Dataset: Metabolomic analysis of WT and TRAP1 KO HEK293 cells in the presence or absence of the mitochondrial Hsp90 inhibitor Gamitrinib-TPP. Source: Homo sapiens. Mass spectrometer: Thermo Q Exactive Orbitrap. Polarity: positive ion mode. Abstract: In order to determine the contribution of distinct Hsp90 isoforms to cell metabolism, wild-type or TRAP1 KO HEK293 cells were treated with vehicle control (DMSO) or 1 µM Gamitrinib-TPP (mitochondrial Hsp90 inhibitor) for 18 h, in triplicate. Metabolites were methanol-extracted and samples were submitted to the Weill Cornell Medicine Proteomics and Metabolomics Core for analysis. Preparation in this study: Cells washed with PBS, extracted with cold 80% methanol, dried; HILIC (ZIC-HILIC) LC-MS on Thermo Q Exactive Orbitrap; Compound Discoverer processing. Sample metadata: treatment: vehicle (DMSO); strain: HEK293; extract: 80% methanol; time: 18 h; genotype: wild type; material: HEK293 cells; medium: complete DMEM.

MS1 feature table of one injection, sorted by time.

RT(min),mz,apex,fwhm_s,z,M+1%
8.48,304.061,8.2e4,9,-,-
8.48,215.100,7.6e4,12,-,-
8.48,90.091,6.4e4,161,-,-
8.48,207.081,4.3e4,16,-,-
8.48,240.109,1.8e4,14,-,-
8.50,263.085,1.6e5,12,1,15
8.50,188.054,8.9e4,30,-,-
8.50,244.053,6.6e4,10,-,-
8.50,202.043,5.7e4,9,-,-
8.50,320.039,5.1e4,9,-,-
8.50,247.028,5.1e4,8,-,-
8.50,361.119,3.7e4,8,-,-
8.50,158.081,3.2e4,94,-,-
8.50,386.064,2.3e4,8,-,-
8.50,172.097,2.1e4,52,-,-
8.50,228.098,2.0e4,17,-,-
8.52,241.103,1.5e5,14,1,10
8.52,187.108,1.4e5,13,1,13
8.52,279.063,8.1e4,12,-,-
8.52,217.118,6.1e4,10,-,-
8.52,123.941,4.0e4,22,-,-
8.52,166.107,3.9e4,22,-,-
8.52,178.024,3.7e4,11,-,-
8.52,336.120,2.6e4,8,-,-
8.52,301.111,2.2e4,5,-,-
8.52,377.096,2.1e4,5,-,-
8.52,217.993,1.7e4,6,-,-
8.54,74.096,1.8e5,58,-,-
8.54,118.081,1.1e5,15,-,-
8.54,261.069,6.8e4,21,-,-
8.54,299.095,6.2e4,8,-,-
8.54,118.080,6.0e4,5,-,-
8.54,245.012,5.5e4,9,-,-
8.54,257.081,5.3e4,14,1,30
8.54,200.027,5.1e4,10,-,-
8.54,242.037,4.7e4,14,-,-
8.54,134.081,4.4e4,15,-,-
8.54,262.091,3.5e4,13,-,-
8.54,334.104,3.3e4,8,-,-
8.54,394.180,3.3e4,8,-,-
8.54,416.161,3.2e4,5,-,-
8.54,337.121,3.1e4,9,-,-
8.54,317.156,3.0e4,8,-,-
8.54,314.138,2.6e4,9,-,-
8.54,359.104,2.5e4,5,-,-
8.54,118.095,2.1e4,10,-,-
8.54,220.043,1.9e4,21,-,-
8.54,373.083,1.9e4,6,-,-
8.54,193.143,1.8e4,138,-,-
8.56,118.083,9.8e4,16,-,-
8.56,119.083,8.7e4,16,-,-
8.56,186.087,5.9e4,13,-,-
8.56,312.123,5.0e4,10,-,-
8.56,277.047,4.5e4,25,-,-
8.56,372.198,4.1e4,8,-,-
8.56,306.081,4.0e4,14,-,-
8.56,392.164,3.8e4,9,-,-
8.56,315.140,3.4e4,10,-,-
8.56,118.093,3.1e4,15,-,-
8.56,302.046,3.1e4,9,-,-
8.56,353.099,2.9e4,9,-,-
8.56,244.079,2.1e4,13,-,-
8.56,240.089,2.1e4,9,-,-
8.56,296.145,2.1e4,7,-,-
8.56,103.131,1.8e4,81,-,-
8.56,246.108,1.6e4,14,-,-
8.59,116.065,1.5e5,9,-,-
8.59,258.991,1.0e5,25,-,-
8.59,198.087,7.9e4,14,-,-
8.59,297.079,5.2e4,7,-,-
8.59,422.120,4.4e4,11,-,-
8.59,370.182,4.2e4,7,-,-
8.59,396.036,4.2e4,7,-,-
8.59,428.125,3.8e4,9,-,-
8.59,96.081,3.6e4,18,-,-
8.59,200.049,3.4e4,10,-,-
8.59,313.075,3.0e4,6,-,-
8.59,408.141,2.8e4,7,-,-
8.59,313.124,2.4e4,12,-,-
8.59,241.085,2.3e4,15,-,-
8.59,395.410,2.2e4,6,-,-
8.59,318.127,2.0e4,6,-,-
8.59,112.087,2.0e4,74,-,-
8.59,126.022,1.9e4,51,-,-
8.61,219.097,1.4e5,15,-,-
8.61,116.063,1.1e5,10,-,-
8.61,426.109,5.5e4,15,-,-
8.61,175.119,3.7e4,19,-,-
8.61,332.106,3.4e4,11,-,-
8.61,194.085,3.3e4,19,-,-
8.61,368.166,3.2e4,10,-,-
8.61,219.019,2.8e4,21,-,-
8.61,274.965,2.6e4,7,-,-
8.61,329.119,2.6e4,12,-,-
8.61,310.107,2.5e4,15,-,-
8.61,288.203,2.3e4,11,-,-
8.61,153.066,2.2e4,28,-,-
8.61,386.177,2.0e4,7,-,-
8.61,430.141,1.7e4,5,-,-
8.63,311.059,2.0e5,17,1,13
8.63,241.079,1.7e5,14,-,-
8.63,239.087,1.5e5,19,-,-
8.63,214.039,5.0e4,15,-,-
8.63,426.122,4.7e4,11,-,-
8.63,139.018,4.6e4,105,-,-
8.63,410.015,4.5e4,18,-,-
8.63,198.061,3.3e4,17,-,-
8.63,187.144,3.2e4,109,-,-
8.63,577.134,3.1e4,12,-,-
8.63,263.061,3.1e4,16,-,-
8.63,374.054,3.0e4,11,-,-
8.63,348.084,3.0e4,10,-,-
8.63,386.159,2.7e4,9,-,-
8.63,406.125,2.7e4,7,-,-
8.63,334.160,2.5e4,9,-,-
8.63,335.106,2.0e4,7,-,-
8.63,94.045,1.9e4,28,-,-
8.65,156.102,1.7e5,17,1,14
8.65,255.065,1.5e5,20,1,12
8.65,159.113,1.2e5,15,-,-
8.65,154.026,9.3e4,12,-,-
8.65,384.161,7.4e4,10,-,-
8.65,326.102,6.4e4,12,-,-
8.65,555.151,4.3e4,9,-,-
8.65,327.104,4.1e4,15,-,-
8.65,591.126,3.2e4,11,-,-
8.65,123.100,3.0e4,25,-,-
8.65,122.547,2.5e4,10,-,-
8.65,310.124,2.0e4,10,-,-
8.67,138.052,2.6e5,12,-,-
8.67,157.097,2.5e5,12,-,-
8.67,289.077,1.8e5,11,-,-
8.67,324.086,1.7e5,12,-,-
8.67,398.123,1.4e5,11,1,17
8.67,231.134,1.3e5,11,-,-
8.67,462.083,1.0e5,12,1,19
8.67,327.158,9.7e4,15,1,21
8.67,201.061,6.0e4,15,-,-
8.67,297.165,5.1e4,14,-,-
8.67,373.975,5.0e4,19,-,-
8.67,253.116,4.5e4,11,-,-
8.67,194.048,2.9e4,17,-,-
8.67,109.076,2.7e4,33,-,-
8.67,513.187,2.6e4,5,-,-
8.67,235.080,2.6e4,16,-,-
8.67,742.138,2.3e4,9,-,-
8.67,164.136,2.3e4,72,-,-
8.67,301.013,2.0e4,7,-,-
8.67,511.188,2.0e4,6,-,-
8.67,257.053,2.0e4,9,-,-
8.67,102.066,1.9e4,31,-,-
8.67,236.073,1.7e4,9,-,-
8.69,440.101,1.8e5,11,1,15
8.69,382.145,1.6e5,11,1,27
8.69,404.127,1.6e5,12,1,29
8.69,404.140,1.4e5,10,1,16
8.69,250.051,1.2e5,16,-,-
8.69,192.074,1.1e5,14,-,-
8.69,569.131,1.0e5,11,1,49
8.69,533.170,7.0e4,10,1,30
8.69,308.109,6.8e4,14,-,-
8.69,549.148,6.7e4,10,-,-
8.69,605.091,6.4e4,10,1,36
8.69,420.104,5.1e4,15,-,-
8.69,591.112,4.6e4,11,-,-
8.69,700.172,4.1e4,9,-,-
8.69,338.014,3.9e4,9,-,-
8.69,527.165,3.8e4,7,-,-
8.69,310.071,3.6e4,15,-,-
8.69,400.139,3.2e4,10,-,-
8.69,319.030,2.9e4,14,-,-
8.69,420.122,2.9e4,11,-,-
8.69,497.209,2.6e4,5,-,-
8.69,758.114,2.4e4,7,-,-
8.69,171.089,2.3e4,15,-,-
8.69,414.118,2.3e4,7,-,-
8.69,778.110,2.3e4,9,-,-
8.69,706.187,2.1e4,6,-,-
8.69,245.149,2.0e4,12,-,-
8.69,456.064,1.9e4,14,-,-
8.69,242.083,1.7e4,11,-,-
8.69,121.086,1.6e4,54,-,-
8.71,476.063,1.6e5,11,1,16
8.71,189.988,1.5e5,18,-,-
8.71,627.087,9.8e4,11,1,28
8.71,269.044,7.8e4,19,-,-
8.71,585.108,6.1e4,10,-,-
8.71,454.081,5.1e4,11,-,-
8.71,330.091,4.0e4,16,-,-
8.71,412.102,3.9e4,11,-,-
8.71,146.092,3.7e4,15,-,-
8.71,621.069,3.7e4,10,-,-
8.71,613.107,3.1e4,9,-,-
8.71,772.094,2.9e4,9,-,-
8.71,448.064,2.9e4,14,-,-
8.71,129.054,2.0e4,28,-,-
8.71,256.274,1.9e4,27,-,-
8.71,756.116,1.6e4,5,-,-
8.73,130.050,1.9e5,22,-,-
8.73,341.012,1.2e5,15,-,-
